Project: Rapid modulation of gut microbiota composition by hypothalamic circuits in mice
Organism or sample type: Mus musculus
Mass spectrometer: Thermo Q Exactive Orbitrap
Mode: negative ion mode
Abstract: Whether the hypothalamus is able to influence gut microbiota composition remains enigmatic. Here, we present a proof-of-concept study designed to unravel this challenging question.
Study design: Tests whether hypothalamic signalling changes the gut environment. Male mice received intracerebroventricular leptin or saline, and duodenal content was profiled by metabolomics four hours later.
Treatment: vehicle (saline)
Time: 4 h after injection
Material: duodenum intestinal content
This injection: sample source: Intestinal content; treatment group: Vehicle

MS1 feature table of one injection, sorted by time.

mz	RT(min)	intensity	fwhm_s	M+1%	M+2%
158.0832	8.59	4.3e4	32	-	-
165.0315	8.59	4.2e4	22	-	-
107.9951	8.59	4.2e4	13	-	-
137.0368	8.59	4.0e4	29	-	-
283.0781	8.64	7.1e5	16	-	-
68.9958	8.64	5.5e5	48	-	-
80.9655	8.64	5.0e5	13	-	-
86.0001	8.64	4.4e5	45	-	-
296.6169	8.64	4.1e5	13	-	-
400.1646	8.64	4.1e5	13	-	-
71.0139	8.64	3.0e5	35	-	-
293.1505	8.64	2.7e5	16	-	-
522.2686	8.64	2.6e5	13	-	-
415.2025	8.64	2.6e5	13	-	-
857.6784	8.64	2.5e5	10	-	-
190.9293	8.64	2.4e5	26	-	-
544.2976	8.64	1.7e5	16	-	-
442.2669	8.64	1.6e5	26	-	-
182.9809	8.64	1.5e5	48	-	-
594.2412	8.64	1.3e5	16	-	-
477.2339	8.64	1.1e5	19	-	-
228.9825	8.64	1.0e5	16	-	-
433.2122	8.64	9.1e4	13	-	-
84.0096	8.64	6.6e4	39	-	-
488.2520	8.64	6.0e4	22	-	-
146.9397	8.64	5.9e4	22	-	-
138.0320	8.64	5.7e4	39	-	-
183.9927	8.70	7.5e5	48	-	-
516.2667	8.70	7.1e5	10	-	-
496.2734	8.70	6.4e5	16	31	-
237.1014	8.70	6.0e5	16	-	-
132.9930	8.70	3.9e5	52	-	-
289.6166	8.70	2.9e5	16	-	-
391.1986	8.70	2.3e5	22	-	-
91.0278	8.70	2.1e5	65	-	-
229.0062	8.70	1.2e5	42	-	-
229.1559	8.70	1.0e5	26	-	-
183.0052	8.70	7.6e4	36	-	-
121.0056	8.70	5.5e4	132	-	-
187.0985	8.70	4.7e4	39	-	-
183.0555	8.70	3.2e4	22	-	-
352.1647	8.75	6.7e5	10	-	-
82.9723	8.75	6.2e5	13	-	-
368.1772	8.75	5.7e5	13	-	-
239.0984	8.75	1.8e5	16	-	-
481.2433	8.75	1.4e5	29	-	-
129.0399	8.75	5.8e4	29	-	-
137.0256	8.75	4.7e4	29	-	-
343.1990	8.80	6.7e5	13	-	-
379.1753	8.80	5.1e5	16	-	-
233.0967	8.80	3.4e5	19	-	-
124.0164	8.80	2.8e5	13	-	-
500.2719	8.80	2.7e5	13	-	-
687.5393	8.80	2.7e5	13	-	-
443.2512	8.80	2.7e5	23	-	-
381.1724	8.80	1.9e5	13	-	-
413.2405	8.80	1.9e5	16	-	-
390.1704	8.80	9.8e4	16	-	-
328.1878	8.80	5.8e4	26	-	-
118.0523	8.80	4.7e4	35	-	-
271.0852	8.86	6.5e5	16	-	-
425.1633	8.86	3.3e5	13	-	-
83.0256	8.86	1.3e5	42	-	-
447.1911	8.86	1.3e5	13	-	-
478.2434	8.86	1.1e5	26	-	-
469.1896	8.86	5.4e4	26	-	-
109.0420	8.86	4.5e4	20	-	-
508.2535	8.91	6.4e5	13	-	-
211.0020	8.91	4.1e5	26	-	-
266.0878	8.91	3.1e5	13	-	-
163.8406	8.91	3.1e5	16	-	-
389.1864	8.91	2.8e5	10	-	-
245.0070	8.91	2.4e5	16	-	-
192.0345	8.91	2.2e5	32	-	-
510.2508	8.91	2.1e5	20	-	-
473.2615	8.91	2.0e5	13	-	-
212.9991	8.91	1.5e5	26	-	-
427.1597	8.91	1.5e5	10	-	-
304.1337	8.91	1.4e5	16	-	-
394.1751	8.91	1.4e5	26	-	-
182.9961	8.91	1.3e5	23	-	-
340.1105	8.91	1.1e5	13	-	-
247.0040	8.91	8.1e4	26	-	-
174.0466	8.91	7.3e4	13	-	-
308.1382	8.97	5.9e5	26	-	-
272.1612	8.97	5.5e5	23	9	-
91.0275	8.97	2.8e5	114	-	-
295.6091	8.97	2.3e5	13	-	-
330.1671	8.97	2.3e5	10	-	-
657.3263	8.97	1.8e5	13	-	-
317.0648	8.97	1.5e5	23	-	-
194.0135	8.97	1.5e5	20	-	-
287.6113	8.97	1.1e5	16	-	-
465.2122	8.97	8.4e4	16	-	-
516.3034	8.97	6.2e4	16	-	-
230.0073	8.97	5.6e4	20	-	-
204.0307	8.97	4.7e4	20	-	-
194.9891	8.97	4.4e4	26	-	-
431.2513	9.02	5.1e5	16	24	-
457.1856	9.02	4.3e5	16	-	-
428.2510	9.02	1.8e5	33	-	-
310.1352	9.02	1.3e5	20	-	-
205.8402	9.02	1.1e5	23	-	-
375.1711	9.02	9.8e4	23	-	-
226.0127	9.02	5.7e4	26	-	-
386.1334	9.08	5.1e5	10	-	-
467.2274	9.08	4.5e5	16	19	31
90.9813	9.08	2.7e5	20	-	-
80.9726	9.08	2.3e5	33	-	-
362.1394	9.08	1.5e5	13	-	-
92.0106	9.08	6.4e4	55	-	-
301.0961	9.13	5.9e5	13	-	-
516.2857	9.13	2.7e5	10	-	-
288.9751	9.13	2.2e5	20	-	-
552.2848	9.13	2.1e5	13	-	-
228.9989	9.13	1.9e5	20	-	-
464.2278	9.13	1.1e5	36	-	-
381.2146	9.13	8.6e4	20	-	-
136.8929	9.13	8.1e4	39	-	-
302.1721	9.19	6.1e5	13	-	-
338.1488	9.19	6.0e5	16	-	-
190.0351	9.19	5.5e5	13	-	-
154.0587	9.19	5.0e5	13	-	-
275.0535	9.19	3.8e5	13	-	-
180.0346	9.19	3.1e5	13	-	-
134.8959	9.19	2.6e5	42	-	-
329.1831	9.19	2.4e5	10	-	-
401.2042	9.19	2.1e5	10	-	-
365.1598	9.19	2.0e5	10	-	-
228.0104	9.19	1.7e5	36	-	-
225.0079	9.19	1.7e5	10	-	-
248.0438	9.19	1.3e5	13	-	-
597.3244	9.19	1.3e5	10	-	-
162.8330	9.19	1.2e5	33	-	-
160.8362	9.19	1.1e5	29	-	-
284.1613	9.19	1.1e5	16	-	-
80.9558	9.19	9.9e4	36	-	-
820.3902	9.19	9.5e4	16	-	-
320.1383	9.19	6.5e4	26	-	-
350.1096	9.19	6.2e4	33	-	-
369.2145	9.19	5.6e4	19	-	-
82.9522	9.19	3.6e4	16	-	-
164.8402	9.24	2.7e5	16	-	-
92.9286	9.24	1.8e5	19	-	-
80.9953	9.24	7.9e4	19	-	-
144.0677	9.24	3.8e4	23	-	-
74.9404	9.29	6.3e5	16	-	-
301.9822	9.29	6.1e5	13	-	-
108.9210	9.29	5.6e5	13	-	-
106.9239	9.29	5.4e5	13	-	-
127.9447	9.29	3.0e5	13	-	-
110.9181	9.29	2.1e5	13	-	-
155.8668	9.29	1.4e5	29	-	-
317.0645	9.35	5.3e5	13	-	-
153.8697	9.35	2.1e5	26	-	-
397.1317	9.35	1.8e5	23	-	-
319.0615	9.35	1.5e5	13	-	-
84.9766	9.35	1.1e5	36	-	-
125.0020	9.35	9.2e4	26	-	-
91.9908	9.35	7.0e4	62	-	-
208.9864	9.40	3.7e5	68	-	-
453.2117	9.40	3.5e5	13	-	-
132.9553	9.40	3.4e5	13	-	-
399.2250	9.40	3.1e5	16	-	-
455.1729	9.40	2.9e5	20	-	-
601.3200	9.40	2.5e5	16	-	-
340.1460	9.40	2.5e5	16	-	-
200.9555	9.40	1.8e5	29	-	-
361.1552	9.40	1.6e5	20	-	-
125.8740	9.40	9.3e4	23	-	-
94.0054	9.40	5.0e4	49	-	-
137.0255	9.40	5.0e4	77	-	-
188.0572	9.40	4.8e4	36	-	-
221.9032	9.46	7.1e5	26	-	-
134.8663	9.46	5.9e5	103	-	-
387.2249	9.46	5.7e5	20	-	-
411.1826	9.46	5.5e5	10	-	-
201.8027	9.46	5.2e5	23	-	-
71.0139	9.46	4.6e5	29	-	-
228.0003	9.46	3.4e5	36	-	-
223.9004	9.46	2.6e5	26	-	-
193.8162	9.46	2.4e5	26	-	-
258.8186	9.46	2.3e5	13	-	-
256.8218	9.46	2.1e5	13	-	-
219.8458	9.46	2.1e5	16	-	-
355.1989	9.46	2.0e5	20	-	-
253.8266	9.46	2.0e5	13	-	-
225.0830	9.46	1.7e5	16	-	-
66.0097	9.46	1.5e5	96	-	-
261.8127	9.46	1.4e5	29	-	-
221.8427	9.46	1.3e5	26	-	-
168.9821	9.46	1.2e5	77	-	-
207.8371	9.46	1.1e5	13	-	-
84.9912	9.46	1.0e5	90	-	-
361.0907	9.46	1.0e5	20	-	-
486.2564	9.46	9.9e4	33	-	-
177.9139	9.46	8.8e4	46	-	-
350.1726	9.46	7.8e4	10	-	-
441.1582	9.46	7.3e4	20	-	-
96.9705	9.46	7.1e4	33	-	-
